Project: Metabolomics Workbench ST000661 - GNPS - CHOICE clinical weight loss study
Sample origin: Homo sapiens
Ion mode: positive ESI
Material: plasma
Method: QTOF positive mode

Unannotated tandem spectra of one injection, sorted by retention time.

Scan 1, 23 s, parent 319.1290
- 80.949 <4>
- 96.923 <62>
- 112.897 <51>
- 116.892 <5>
- 120.967 <6>
- 136.941 <57>
- 138.939 <100>
- 162.055 <5>
- 186.826 <5>
- 203.049 <5>
- 218.944 <17>
- 220.941 <47>
- 220.985 <4>
- 236.883 <57>
- 236.915 <35>
- 237.028 <4>
- 244.784 <8>
- 244.790 <4>
- 244.955 <8>
- 255.108 <4>
- 256.099 <22>
- 260.761 <8>
- 260.929 <31>
- 281.077 <4>
- 283.072 <4>
- 284.097 <4>
- 301.109 <7>
- 302.105 <12>

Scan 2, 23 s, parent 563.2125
- 120.966 <4>
- 136.940 <71>
- 202.969 <14>
- 218.943 <54>
- 234.917 <11>
- 284.973 <23>
- 299.045 <5>
- 300.947 <100>
- 301.043 <8>
- 316.921 <34>
- 382.950 <19>
- 398.925 <26>
- 399.015 <2>
- 464.952 <75>
- 465.045 <4>
- 480.925 <40>
- 563.211 <2>

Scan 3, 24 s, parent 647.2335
- 112.897 <41>
- 114.892 <22>
- 136.940 <56>
- 138.940 <36>
- 218.944 <37>
- 220.940 <45>
- 234.921 <23>
- 284.977 <35>
- 292.878 <52>
- 294.875 <67>
- 300.947 <30>
- 302.945 <56>
- 318.915 <49>
- 384.951 <35>
- 450.812 <51>
- 450.960 <30>
- 464.952 <35>
- 466.785 <47>
- 466.951 <65>
- 466.994 <43>
- 482.926 <100>
- 548.785 <80>
- 548.805 <45>
- 548.908 <29>
- 548.940 <44>
- 548.964 <31>
- 564.922 <37>
- 647.237 <71>

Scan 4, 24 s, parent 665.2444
- 112.896 <12>
- 114.893 <11>
- 136.938 <13>
- 138.940 <10>
- 234.917 <11>
- 284.830 <19>
- 292.869 <16>
- 294.874 <22>
- 302.950 <10>
- 308.853 <10>
- 315.100 <24>
- 316.915 <10>
- 318.911 <18>
- 333.104 <18>
- 443.141 <13>
- 468.778 <17>
- 469.039 <24>
- 511.201 <9>
- 529.211 <38>
- 564.930 <13>
- 566.754 <32>
- 566.938 <22>
- 566.957 <11>
- 567.011 <13>
- 604.923 <10>
- 629.241 <9>
- 647.241 <32>
- 665.252 <100>

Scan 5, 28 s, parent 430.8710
- 136.940 <88>
- 234.917 <100>
- 331.841 <2>
- 332.893 <74>
- 430.871 <8>

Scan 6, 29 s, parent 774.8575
- 176.876 <22>
- 283.049 <100>
- 283.088 <9>
- 285.048 <56>
- 287.053 <9>
- 372.821 <10>
- 381.025 <19>
- 383.026 <25>
- 436.991 <53>
- 479.002 <17>
- 479.018 <11>
- 480.969 <17>
- 480.994 <22>
- 481.017 <22>
- 518.953 <6>
- 518.982 <6>
- 530.851 <12>
- 578.952 <71>
- 616.898 <6>
- 676.925 <39>
- 676.951 <53>
- 684.951 <27>
- 714.889 <14>
- 730.925 <62>

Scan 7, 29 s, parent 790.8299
- 283.047 <100>
- 283.055 <13>
- 728.844 <86>

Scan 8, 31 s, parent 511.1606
- 267.075 <17>
- 283.049 <100>
- 451.214 <9>
- 511.160 <93>

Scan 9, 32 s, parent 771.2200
- 283.049 <51>
- 527.074 <4>
- 527.136 <34>
- 735.072 <2>
- 771.221 <100>

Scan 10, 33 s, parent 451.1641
- 165.034 <10>
- 175.018 <8>
- 245.091 <17>
- 331.130 <35>
- 346.014 <10>
- 387.203 <11>
- 390.967 <5>
- 390.998 <11>
- 395.099 <25>
- 433.160 <23>
- 451.164 <100>

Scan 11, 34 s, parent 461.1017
- 267.075 <100>
- 267.104 <4>
- 424.985 <10>

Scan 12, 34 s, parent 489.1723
- 281.014 <6>
- 282.852 <2>
- 283.049 <100>
- 308.974 <2>
- 325.007 <7>
- 368.994 <13>
- 415.221 <6>
- 428.947 <5>
- 429.012 <45>
- 489.169 <64>

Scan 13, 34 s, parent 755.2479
- 283.052 <29>
- 377.273 <18>
- 406.959 <9>
- 489.160 <15>
- 511.134 <5>
- 511.166 <11>
- 548.985 <4>
- 695.026 <9>
- 695.093 <9>
- 695.163 <9>
- 755.242 <100>

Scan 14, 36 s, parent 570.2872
- 116.969 <14>
- 134.980 <2>
- 195.036 <100>
- 376.260 <2>
- 570.286 <61>

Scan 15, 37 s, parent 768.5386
- 375.072 <2>
- 376.259 <100>
- 393.286 <71>
- 751.510 <16>
- 768.536 <20>

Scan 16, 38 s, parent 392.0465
- 287.058 <3>
- 302.185 <13>
- 307.209 <5>
- 332.048 <22>
- 376.261 <100>

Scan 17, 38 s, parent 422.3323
- 293.206 <2>
- 294.190 <3>
- 303.191 <4>
- 359.253 <2>
- 376.259 <12>
- 377.263 <100>

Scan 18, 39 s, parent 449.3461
- 73.076 <4>
- 74.098 <12>
- 116.967 <6>
- 195.035 <3>
- 209.129 <26>
- 275.173 <6>
- 292.196 <11>
- 292.207 <6>
- 293.186 <40>
- 302.186 <48>
- 312.176 <2>
- 358.248 <5>
- 368.993 <27>
- 376.256 <100>
- 387.007 <7>
- 393.124 <12>
- 430.994 <5>
- 449.349 <88>

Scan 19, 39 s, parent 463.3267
- 88.080 <9>
- 116.971 <2>
- 195.035 <7>
- 275.043 <3>
- 317.165 <7>
- 345.183 <4>
- 351.036 <5>
- 376.258 <75>
- 384.969 <8>
- 403.068 <3>
- 403.278 <6>
- 407.091 <6>
- 407.108 <21>
- 421.926 <4>
- 444.987 <5>
- 463.330 <100>

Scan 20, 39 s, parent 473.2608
- 59.065 <27>
- 59.090 <1>
- 119.089 <1>
- 195.034 <4>
- 266.954 <3>
- 279.090 <1>
- 394.951 <3>
- 414.200 <6>
- 432.165 <1>
- 473.267 <100>

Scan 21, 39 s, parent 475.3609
- 59.073 <1>
- 83.088 <2>
- 99.093 <2>
- 100.113 <9>
- 195.040 <2>
- 293.190 <2>
- 376.260 <71>
- 377.263 <2>
- 414.200 <2>
- 415.212 <22>
- 416.224 <2>
- 433.215 <2>
- 457.355 <4>
- 475.367 <100>

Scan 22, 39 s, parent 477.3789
- 59.064 <1>
- 60.091 <2>
- 102.092 <8>
- 102.130 <45>
- 302.181 <2>
- 331.047 <6>
- 376.264 <38>
- 376.285 <3>
- 378.259 <7>
- 378.277 <1>
- 417.211 <3>
- 459.322 <1>
- 477.381 <100>

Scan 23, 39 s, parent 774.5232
- 398.242 <96>
- 399.245 <100>

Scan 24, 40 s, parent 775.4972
- 398.241 <45>
- 399.243 <87>
- 400.246 <39>
- 773.042 <2>
- 775.498 <100>

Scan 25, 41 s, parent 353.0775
- 78.950 <1>
- 119.049 <1>
- 128.068 <1>
- 146.873 <1>
- 146.883 <1>
- 148.889 <4>
- 165.981 <1>
- 211.106 <1>
- 232.914 <2>
- 232.981 <12>
- 233.981 <1>
- 247.038 <1>
- 250.995 <5>
- 252.155 <1>
- 263.038 <2>
- 291.017 <1>
- 291.029 <2>
- 293.006 <16>
- 309.046 <1>
- 311.028 <1>
- 334.980 <2>
- 353.079 <100>

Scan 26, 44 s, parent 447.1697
- 59.067 <5>
- 83.054 <6>
- 95.032 <5>
- 116.968 <3>
- 147.118 <3>
- 161.034 <4>
- 165.031 <32>
- 175.017 <4>
- 195.034 <5>
- 241.061 <8>
- 253.092 <9>
- 259.011 <5>
- 281.012 <4>
- 297.121 <17>
- 325.000 <3>
- 331.129 <28>
- 335.044 <17>
- 346.013 <7>
- 353.187 <44>
- 368.996 <19>
- 387.002 <5>
- 387.192 <51>
- 391.106 <97>
- 391.141 <25>
- 405.958 <8>
- 429.010 <56>
- 429.336 <5>
- 447.172 <100>

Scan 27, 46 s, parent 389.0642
- 116.969 <35>
- 134.978 <5>
- 152.989 <2>
- 195.036 <100>
- 371.054 <16>
- 389.067 <5>

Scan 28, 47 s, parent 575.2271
- 370.058 <2>
- 446.076 <7>
- 502.137 <59>
- 558.202 <100>
- 575.229 <21>

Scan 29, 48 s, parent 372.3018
- 59.063 <2>
- 59.073 <2>
- 85.031 <8>
- 86.033 <4>
- 87.038 <2>
- 116.968 <14>
- 117.974 <3>
- 181.065 <4>
- 183.055 <2>
- 184.853 <4>
- 195.035 <10>
- 196.039 <11>
- 201.089 <2>
- 207.043 <8>
- 225.060 <16>
- 243.061 <2>
- 253.195 <2>
- 269.047 <9>
- 287.059 <13>
- 312.005 <2>
- 313.252 <2>
- 316.139 <12>
- 331.045 <57>
- 331.077 <3>
- 354.037 <2>
- 355.107 <2>
- 355.280 <2>
- 372.303 <100>

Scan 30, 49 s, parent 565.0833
- 116.970 <4>
- 195.036 <30>
- 268.951 <4>
- 310.995 <6>
- 329.008 <16>
- 353.045 <3>
- 371.056 <100>
- 509.214 <4>
- 565.081 <10>
